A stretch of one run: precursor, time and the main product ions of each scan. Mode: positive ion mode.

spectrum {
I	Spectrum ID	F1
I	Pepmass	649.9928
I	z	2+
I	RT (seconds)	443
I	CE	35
#m/z 相対強度
104.9929 100
105.9963 2
128.9541 86
186.9962 98
187.9996 3
268.9995 78
270.0030 4
292.9609 98
293.9642 4
316.9219 3
351.0023 2
374.9643 28
375.9677 2
433.0063 6
456.9677 20
457.9716 2
538.9713 21
539.9764 2
620.9747 16
621.9774 2
702.9780 11
784.9811 5
}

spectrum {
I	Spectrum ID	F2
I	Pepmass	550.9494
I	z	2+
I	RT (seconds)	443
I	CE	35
#m/z 相対強度
104.9928 25
128.9541 100
129.9574 2
149.9947 1
173.5467 3
186.9960 23
234.9186 15
268.9992 13
292.9607 16
316.9220 44
340.8835 22
398.9255 18
399.9298 1
422.8864 17
480.9294 14
504.8890 11
562.9332 8
586.8932 7
644.9339 7
668.8972 5
726.9427 3
750.8975 1
}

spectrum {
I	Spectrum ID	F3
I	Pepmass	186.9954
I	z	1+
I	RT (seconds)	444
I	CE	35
#m/z 相対強度
104.9930 100
}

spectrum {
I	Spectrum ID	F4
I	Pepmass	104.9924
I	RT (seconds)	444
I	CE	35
#m/z 相対強度
50.9537 9
62.9820 13
64.0162 100
81.0517 9
84.9297 10
93.0806 9
104.9929 59
}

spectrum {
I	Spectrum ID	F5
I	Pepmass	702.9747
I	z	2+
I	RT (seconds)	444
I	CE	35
#m/z 相対強度
104.9929 8
128.9542 100
186.9962 8
234.9187 1
268.9996 7
292.9610 76
316.9223 8
374.9644 28
398.9257 3
456.9677 25
480.9290 3
538.9712 17
562.9330 1
620.9747 3
}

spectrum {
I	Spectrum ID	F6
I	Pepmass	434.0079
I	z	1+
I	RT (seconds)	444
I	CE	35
#m/z 相対強度
104.9930 100
105.9962 16
128.9541 3
186.9963 59
187.9995 22
268.9995 20
270.0029 15
}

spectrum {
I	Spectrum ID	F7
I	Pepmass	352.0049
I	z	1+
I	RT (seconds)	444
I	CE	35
#m/z 相対強度
104.9930 100
105.9962 24
186.9962 46
187.9995 31
268.9995 5
270.0029 8
}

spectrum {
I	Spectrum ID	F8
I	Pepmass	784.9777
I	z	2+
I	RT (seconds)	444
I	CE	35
#m/z 相対強度
104.9929 10
128.9543 100
186.9962 10
268.9996 10
292.9611 91
316.9223 7
374.9644 24
398.9256 3
456.9677 28
480.9292 2
538.9713 35
562.9326 2
620.9748 14
702.9785 2
}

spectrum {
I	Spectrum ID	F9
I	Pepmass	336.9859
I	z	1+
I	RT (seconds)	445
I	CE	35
#m/z 相対強度
90.9772 13
104.9930 100
172.9804 16
186.9962 52
254.9838 6
268.9995 4
}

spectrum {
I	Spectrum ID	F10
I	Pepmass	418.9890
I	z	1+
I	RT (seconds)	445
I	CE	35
#m/z 相対強度
90.9772 9
104.9930 100
149.0239 1
172.9804 13
186.9962 61
254.9838 14
268.9995 16
}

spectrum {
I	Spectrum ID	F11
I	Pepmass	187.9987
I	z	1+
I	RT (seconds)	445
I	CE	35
#m/z 相対強度
104.9928 100
105.9962 78
}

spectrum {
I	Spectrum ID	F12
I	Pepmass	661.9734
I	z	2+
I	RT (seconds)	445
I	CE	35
#m/z 相対強度
104.9928 95
128.9541 89
186.9961 91
187.9992 3
234.9187 20
250.9503 3
268.9995 65
270.0029 3
292.9608 41
316.9222 100
317.9256 4
374.9645 8
398.9256 43
456.9680 7
480.9290 31
481.9314 3
538.9702 6
562.9324 17
620.9747 3
644.9360 13
726.9386 8
808.9433 4
}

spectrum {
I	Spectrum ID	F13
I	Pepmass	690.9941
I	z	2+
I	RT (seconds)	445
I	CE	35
#m/z 相対強度
104.9929 93
128.9541 83
186.9961 100
187.9995 3
234.9187 5
268.9995 84
270.0031 4
292.9608 95
293.9642 4
316.9221 12
351.0031 3
374.9642 26
398.9253 3
433.0062 8
456.9677 22
457.9721 2
480.9280 3
538.9712 17
620.9747 13
702.9777 10
784.9815 6
866.9860 2
}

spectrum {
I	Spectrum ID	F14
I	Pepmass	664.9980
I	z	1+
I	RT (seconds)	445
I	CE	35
#m/z 相対強度
90.9771 3
104.9929 87
128.9541 3
172.9804 8
186.9962 94
254.9838 25
268.9996 100
336.9872 4
351.0029 11
418.9908 23
433.0064 36
500.9941 4
515.0106 3
}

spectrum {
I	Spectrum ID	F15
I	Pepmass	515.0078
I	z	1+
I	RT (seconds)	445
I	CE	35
#m/z 相対強度
104.9929 92
128.9542 1
186.9964 74
268.9999 100
351.0031 3
433.0066 2
}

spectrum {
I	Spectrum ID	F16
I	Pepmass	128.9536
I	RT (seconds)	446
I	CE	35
#m/z 相対強度
61.9743 17
62.9822 58
128.9541 100
}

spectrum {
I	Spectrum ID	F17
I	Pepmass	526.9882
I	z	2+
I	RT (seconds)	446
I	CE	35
#m/z 相対強度
104.9929 72
105.9959 1
128.9542 100
186.9962 67
187.9995 2
234.9187 2
268.9995 48
270.0029 3
292.9609 78
293.9641 3
316.9221 2
351.0030 1
374.9643 20
375.9678 1
433.0064 3
456.9677 19
457.9706 2
538.9710 20
539.9747 2
620.9747 10
621.9778 1
702.9775 2
}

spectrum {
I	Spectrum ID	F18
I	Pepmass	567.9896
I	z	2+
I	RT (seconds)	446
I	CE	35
#m/z 相対強度
104.9930 84
105.9962 1
128.9543 100
186.9963 81
187.9995 3
268.9997 58
270.0030 3
292.9610 89
293.9645 4
316.9223 2
374.9644 24
375.9672 2
433.0062 3
456.9679 18
457.9719 1
515.0110 1
538.9714 25
539.9757 3
620.9749 16
621.9769 2
702.9782 7
784.9792 1
}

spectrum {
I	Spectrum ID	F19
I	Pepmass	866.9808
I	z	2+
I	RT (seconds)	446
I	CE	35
#m/z 相対強度
104.9929 8
128.9543 95
186.9961 9
268.9996 11
292.9610 100
316.9223 5
374.9643 27
398.9258 3
456.9678 23
480.9287 2
538.9713 35
562.9324 1
620.9747 28
702.9780 10
784.9818 1
}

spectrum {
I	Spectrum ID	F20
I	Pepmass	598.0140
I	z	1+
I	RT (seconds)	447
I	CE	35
#m/z 相対強度
104.9930 100
105.9962 11
128.9541 8
186.9963 82
187.9995 20
268.9997 94
270.0030 39
292.9609 3
351.0031 5
352.0064 4
433.0064 10
434.0099 10
}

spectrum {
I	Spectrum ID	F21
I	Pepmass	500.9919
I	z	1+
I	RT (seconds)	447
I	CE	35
#m/z 相対強度
90.9772 6
104.9929 100
128.9540 2
172.9805 9
186.9962 71
254.9838 35
268.9996 77
351.0032 2
}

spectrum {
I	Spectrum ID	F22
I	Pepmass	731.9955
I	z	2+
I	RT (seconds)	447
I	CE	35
#m/z 相対強度
104.9928 86
105.9962 2
128.9541 68
186.9961 92
187.9996 3
268.9995 100
270.0034 5
292.9608 87
293.9642 4
316.9224 5
351.0031 5
374.9644 28
398.9253 3
433.0067 17
456.9676 22
515.0107 4
538.9702 15
539.9746 2
620.9750 13
702.9785 8
784.9818 5
866.9863 2
}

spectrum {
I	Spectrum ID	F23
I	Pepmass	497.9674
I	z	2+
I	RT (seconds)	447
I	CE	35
#m/z 相対強度
104.9928 20
128.9541 100
129.9575 2
173.5482 1
186.9961 16
234.9187 12
250.9500 5
268.9995 10
292.9608 31
293.9638 2
316.9222 26
332.9533 2
374.9643 8
398.9255 11
456.9679 6
480.9291 8
538.9719 4
562.9325 7
620.9747 1
644.9344 2
}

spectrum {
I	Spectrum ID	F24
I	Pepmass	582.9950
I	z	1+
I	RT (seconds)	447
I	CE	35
#m/z 相対強度
90.9771 4
104.9929 99
128.9541 11
172.9803 9
186.9962 87
254.9838 32
268.9995 100
292.9611 1
336.9872 2
340.8837 1
351.0032 6
418.9907 10
433.0065 9
}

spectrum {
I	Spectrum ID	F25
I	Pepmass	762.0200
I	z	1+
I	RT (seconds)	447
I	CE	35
#m/z 相対強度
104.9929 88
105.9962 8
128.9541 9
186.9962 90
187.9995 19
268.9996 100
270.0030 36
292.9612 2
351.0029 8
352.0063 5
433.0064 39
434.0099 33
515.0099 10
516.0134 13
}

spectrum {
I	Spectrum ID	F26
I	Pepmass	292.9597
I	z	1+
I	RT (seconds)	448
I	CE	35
#m/z 相対強度
59.0495 1
62.9821 3
128.9541 100
}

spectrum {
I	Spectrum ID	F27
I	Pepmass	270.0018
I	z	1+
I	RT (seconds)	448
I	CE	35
#m/z 相対強度
62.9821 4
104.9929 100
105.9962 42
128.9543 1
186.9962 6
187.9995 9
}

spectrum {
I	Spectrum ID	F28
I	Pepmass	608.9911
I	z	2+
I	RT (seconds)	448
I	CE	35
#m/z 相対強度
104.9928 56
128.9541 100
144.9281 5
186.9961 55
187.9996 3
234.9187 22
250.9500 8
268.9996 36
292.9608 62
316.9222 37
332.9535 5
340.8839 5
374.9645 15
380.8758 7
398.9257 11
433.0063 3
456.9677 15
466.9126 6
480.9288 6
538.9705 14
620.9734 9
702.9758 7
}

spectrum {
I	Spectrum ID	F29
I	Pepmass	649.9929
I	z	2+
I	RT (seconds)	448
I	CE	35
#m/z 相対強度
104.9928 88
128.9541 100
144.9279 13
173.5340 13
186.9960 88
268.9996 75
270.0032 6
292.9608 87
316.9209 13
340.8830 11
374.9638 26
380.8752 16
422.8887 8
456.9684 18
462.8760 6
504.8915 5
538.9722 23
544.8849 5
620.9741 18
702.9763 10
784.9791 10
917.9919 5
}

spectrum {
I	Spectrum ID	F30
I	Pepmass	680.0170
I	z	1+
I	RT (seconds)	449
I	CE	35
#m/z 相対強度
62.9325 2
104.9928 86
105.9965 8
128.9541 30
186.9139 2
186.9961 97
187.9995 21
268.9995 100
270.0030 39
292.9607 5
351.0026 10
352.0065 6
364.1477 2
433.0064 31
434.0096 30
515.0101 3
516.0146 3
570.5052 2
}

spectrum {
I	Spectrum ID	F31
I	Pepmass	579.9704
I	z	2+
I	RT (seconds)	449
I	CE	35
#m/z 相対強度
104.9928 35
128.9541 100
129.9574 4
144.9282 9
186.9962 34
234.9187 11
250.9501 10
268.9993 22
292.9609 38
316.9224 41
332.9531 7
333.9002 3
340.8842 4
374.9643 6
398.9258 18
414.9592 4
456.9671 5
480.9290 11
538.9718 4
562.9315 7
644.9361 8
726.9377 3
}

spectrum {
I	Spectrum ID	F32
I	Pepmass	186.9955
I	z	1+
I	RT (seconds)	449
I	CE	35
#m/z 相対強度
104.9929 100
}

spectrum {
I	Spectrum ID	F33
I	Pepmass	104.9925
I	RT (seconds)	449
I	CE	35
#m/z 相対強度
62.9820 27
64.0162 100
86.0345 16
104.9925 55
}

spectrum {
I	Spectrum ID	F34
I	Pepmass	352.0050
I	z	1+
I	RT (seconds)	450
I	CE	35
#m/z 相対強度
55.9859 1
104.9928 100
105.9962 25
128.9540 5
142.8496 1
162.9712 1
186.9962 43
187.9995 30
268.9999 5
270.0036 8
}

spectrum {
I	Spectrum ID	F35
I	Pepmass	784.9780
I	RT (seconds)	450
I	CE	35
#m/z 相対強度
117.9181 4
128.9540 100
137.0134 5
144.8519 4
144.9280 11
163.8984 4
292.9605 52
374.9648 19
456.9677 14
538.9717 11
642.2394 4
695.7925 5
752.9479 5
}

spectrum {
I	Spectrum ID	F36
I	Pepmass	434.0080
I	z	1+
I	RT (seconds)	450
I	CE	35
#m/z 相対強度
59.0607 4
104.9928 100
105.9963 15
110.0009 3
128.9541 16
166.1899 3
186.9961 63
187.9995 23
268.9994 20
270.0035 17
286.1404 2
308.9385 2
338.2735 2
388.1038 3
392.0198 3
392.1540 3
}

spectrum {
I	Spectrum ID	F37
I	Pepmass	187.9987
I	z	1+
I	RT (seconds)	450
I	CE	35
#m/z 相対強度
57.9944 3
81.0998 4
104.9928 100
105.9963 75
116.9609 4
123.0304 4
142.0559 4
171.9021 4
175.0363 4
176.1877 4
}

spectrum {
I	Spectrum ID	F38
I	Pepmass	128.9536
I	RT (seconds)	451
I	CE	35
#m/z 相対強度
61.9743 14
62.9821 54
110.0134 2
128.9541 100
}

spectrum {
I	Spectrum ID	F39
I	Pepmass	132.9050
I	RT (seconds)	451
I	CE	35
#m/z 相対強度
62.0507 3
72.0812 8
86.0967 6
88.0217 5
132.9055 100
}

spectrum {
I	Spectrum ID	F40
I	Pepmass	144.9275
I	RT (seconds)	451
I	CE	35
#m/z 相対強度
53.0033 7
62.9821 35
97.0386 7
144.9281 100
}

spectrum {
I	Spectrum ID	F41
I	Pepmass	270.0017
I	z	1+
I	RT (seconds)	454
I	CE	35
#m/z 相対強度
50.9972 67
101.0978 75
104.9927 100
130.1744 75
}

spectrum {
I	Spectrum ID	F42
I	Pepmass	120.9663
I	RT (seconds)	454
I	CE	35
#m/z 相対強度
50.4337 66
62.9820 100
65.3921 69
65.4361 62
65.6679 75
68.4616 58
72.3406 68
95.2072 61
101.6728 75
107.1791 60
113.4325 69
113.4654 62
}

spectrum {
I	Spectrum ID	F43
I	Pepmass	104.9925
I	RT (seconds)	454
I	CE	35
#m/z 相対強度
58.8461 87
61.5094 99
66.7799 100
69.6333 89
81.6079 90
84.0340 92
89.1246 91
90.4959 87
}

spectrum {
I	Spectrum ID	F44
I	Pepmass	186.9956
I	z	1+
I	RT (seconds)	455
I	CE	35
#m/z 相対強度
58.9261 4
104.9928 100
128.9538 17
146.9263 4
151.8232 4
}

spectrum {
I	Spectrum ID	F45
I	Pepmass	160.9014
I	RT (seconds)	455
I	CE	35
#m/z 相対強度
57.0107 15
62.8950 13
65.9294 14
99.1290 13
160.9020 100
}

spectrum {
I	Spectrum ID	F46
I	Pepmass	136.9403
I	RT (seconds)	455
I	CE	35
#m/z 相対強度
81.0702 100
129.0313 49
}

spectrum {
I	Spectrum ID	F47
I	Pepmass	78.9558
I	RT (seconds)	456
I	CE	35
#m/z 相対強度
56.4471 89
57.5010 88
57.8782 84
65.3051 98
78.9561 100
}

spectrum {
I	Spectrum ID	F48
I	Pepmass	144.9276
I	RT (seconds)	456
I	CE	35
#m/z 相対強度
72.0446 24
104.9078 18
124.9689 16
144.9284 100
}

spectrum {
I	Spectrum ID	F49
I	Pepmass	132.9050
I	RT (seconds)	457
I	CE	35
#m/z 相対強度
67.0594 25
72.0811 37
76.0008 21
128.9408 27
132.9052 100
}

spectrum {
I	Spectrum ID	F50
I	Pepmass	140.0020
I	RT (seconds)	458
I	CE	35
#m/z 相対強度
57.6065 92
63.0851 100
92.4905 100
116.3514 93
134.6685 92
}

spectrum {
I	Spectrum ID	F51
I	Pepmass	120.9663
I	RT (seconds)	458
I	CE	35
#m/z 相対強度
59.9831 100
65.0349 95
95.1299 96
}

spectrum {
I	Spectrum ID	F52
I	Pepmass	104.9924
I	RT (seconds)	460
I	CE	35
#m/z 相対強度
59.5174 86
60.3468 92
79.2044 84
79.9466 81
80.2543 100
83.9779 89
87.2285 88
102.8735 75
}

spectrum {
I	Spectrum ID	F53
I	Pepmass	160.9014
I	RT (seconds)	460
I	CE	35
#m/z 相対強度
54.4131 17
54.8518 14
62.1444 16
66.2511 14
66.4083 15
68.8390 17
69.5628 16
72.8749 15
87.8311 14
96.2931 17
99.2546 14
113.3512 17
114.1697 14
121.5253 16
133.0557 17
149.3497 15
160.9017 100
}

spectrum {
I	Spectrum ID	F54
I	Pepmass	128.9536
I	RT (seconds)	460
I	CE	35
#m/z 相対強度
62.9820 80
82.4951 38
87.0091 56
90.6695 46
128.9539 100
}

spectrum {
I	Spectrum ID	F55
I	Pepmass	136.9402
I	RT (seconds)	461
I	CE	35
#m/z 相対強度
81.0701 100
95.0858 74
}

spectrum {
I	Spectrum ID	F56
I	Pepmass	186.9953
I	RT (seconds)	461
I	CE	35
#m/z 相対強度
71.9290 26
84.0982 26
97.0770 28
104.9927 100
}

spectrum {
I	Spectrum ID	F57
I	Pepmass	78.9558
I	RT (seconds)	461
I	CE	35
#m/z 相対強度
52.4793 59
52.5651 54
54.3229 61
54.3284 68
58.9626 62
63.9981 100
73.3193 63
}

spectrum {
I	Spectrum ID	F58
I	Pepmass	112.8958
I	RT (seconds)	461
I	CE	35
#m/z 相対強度
55.9479 85
63.7109 100
77.6673 87
81.9593 82
89.7950 89
90.2588 95
94.6735 88
102.3731 83
}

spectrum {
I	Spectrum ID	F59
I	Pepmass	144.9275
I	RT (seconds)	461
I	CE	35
#m/z 相対強度
56.9138 23
63.9974 21
106.0897 22
112.0248 19
119.0837 22
144.9280 100
}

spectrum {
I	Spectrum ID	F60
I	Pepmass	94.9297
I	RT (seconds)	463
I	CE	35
#m/z 相対強度
50.7602 81
52.1620 96
53.0387 98
53.6561 87
56.1208 75
56.8167 73
65.4601 76
88.0221 100
}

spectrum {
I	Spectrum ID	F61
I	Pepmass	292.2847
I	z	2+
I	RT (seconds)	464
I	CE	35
#m/z 相対強度
57.0337 2
57.0702 42
59.0495 100
69.0702 3
71.0860 54
83.0858 3
85.1017 52
88.3936 1
99.1171 5
111.1172 3
112.8961 3
117.0916 23
135.1021 15
141.1641 4
144.9278 1
160.9019 4
173.5295 2
173.5515 2
176.8759 4
205.4450 2
222.7118 1
275.2591 5
}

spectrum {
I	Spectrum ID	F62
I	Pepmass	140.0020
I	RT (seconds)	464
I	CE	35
#m/z 相対強度
52.9782 41
69.0338 100
101.8602 36
}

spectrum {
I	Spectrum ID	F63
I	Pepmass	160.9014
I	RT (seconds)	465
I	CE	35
#m/z 相対強度
80.0999 16
84.9738 19
154.8908 16
160.9017 100
}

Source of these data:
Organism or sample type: Vibrio cholerae
Acquired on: Thermo Fusion Orbitrap
Study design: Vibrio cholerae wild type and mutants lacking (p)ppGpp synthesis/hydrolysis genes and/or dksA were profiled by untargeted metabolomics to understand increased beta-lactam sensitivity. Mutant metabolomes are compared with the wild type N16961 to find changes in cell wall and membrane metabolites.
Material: bacterial cells
Method: hilic pos
Strain: N16961 background
Run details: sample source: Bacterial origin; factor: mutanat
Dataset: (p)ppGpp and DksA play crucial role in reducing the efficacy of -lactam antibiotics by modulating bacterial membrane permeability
